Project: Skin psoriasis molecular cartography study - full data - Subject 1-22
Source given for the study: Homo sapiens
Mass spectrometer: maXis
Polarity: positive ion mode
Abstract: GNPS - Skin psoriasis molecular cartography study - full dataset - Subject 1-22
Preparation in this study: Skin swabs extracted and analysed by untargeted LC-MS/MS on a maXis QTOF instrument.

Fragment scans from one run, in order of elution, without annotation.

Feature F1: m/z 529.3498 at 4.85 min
101.064 53
123.117 57
127.045 60
138.105 46
175.153 49
183.134 51
232.148 48
252.822 52
323.190 56
390.202 50
483.384 54
493.197 46
527.320 100
529.355 64

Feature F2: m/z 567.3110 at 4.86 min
140.072 64
175.055 62
177.056 56
225.117 57
260.141 57
307.184 59
341.163 61
369.197 63
434.241 69
447.354 62
529.235 71
529.295 56
565.376 100
567.317 71

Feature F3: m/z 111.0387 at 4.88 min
80.020 38
87.537 11
90.527 40
98.511 100
98.592 15
98.675 7
99.532 59
99.547 27
99.956 17
100.173 10
107.520 47
108.518 33
108.540 27

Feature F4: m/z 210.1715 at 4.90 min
100.098 76
105.036 69
121.067 64
138.140 75
149.066 80
149.132 60
154.100 100
163.114 52
165.134 72
177.055 61
178.064 85
185.989 59
192.101 72
195.129 53

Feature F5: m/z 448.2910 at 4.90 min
124.852 38
127.072 34
133.063 54
135.082 32
187.132 37
189.120 36
213.106 36
227.126 100
243.161 36
245.137 83
275.154 36
293.162 33
413.253 49
430.191 32

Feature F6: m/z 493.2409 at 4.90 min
113.094 9
147.118 9
165.098 9
167.074 11
175.132 10
199.143 10
213.147 9
233.118 9
246.065 9
305.137 10
455.247 9
457.371 9
459.276 9
493.243 100

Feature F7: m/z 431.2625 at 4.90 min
99.048 77
119.087 58
123.115 58
127.078 60
133.066 55
147.065 68
151.109 57
177.123 63
187.129 56
227.126 100
245.135 98
404.730 56
413.251 91
429.235 58

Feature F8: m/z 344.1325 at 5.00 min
85.064 29
95.088 32
96.087 28
139.116 30
153.092 36
155.071 30
163.119 33
187.143 27
225.105 26
257.097 31
273.072 31
307.088 29
310.168 27
344.129 100

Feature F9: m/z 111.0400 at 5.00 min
87.004 70
90.009 74
97.025 100
105.015 57

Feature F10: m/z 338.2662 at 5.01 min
80.947 39
186.999 87
195.102 54
222.076 65
236.102 56
246.955 43
290.130 65
291.123 61
295.146 74
299.117 61
319.309 43
321.170 65
336.213 68
338.265 100

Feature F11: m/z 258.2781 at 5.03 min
95.049 8
115.073 8
164.083 13
167.050 9
189.046 9
225.138 4
236.065 3
240.166 9
241.116 12
243.207 13
258.278 100

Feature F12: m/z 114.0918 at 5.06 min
96.083 15
114.090 100
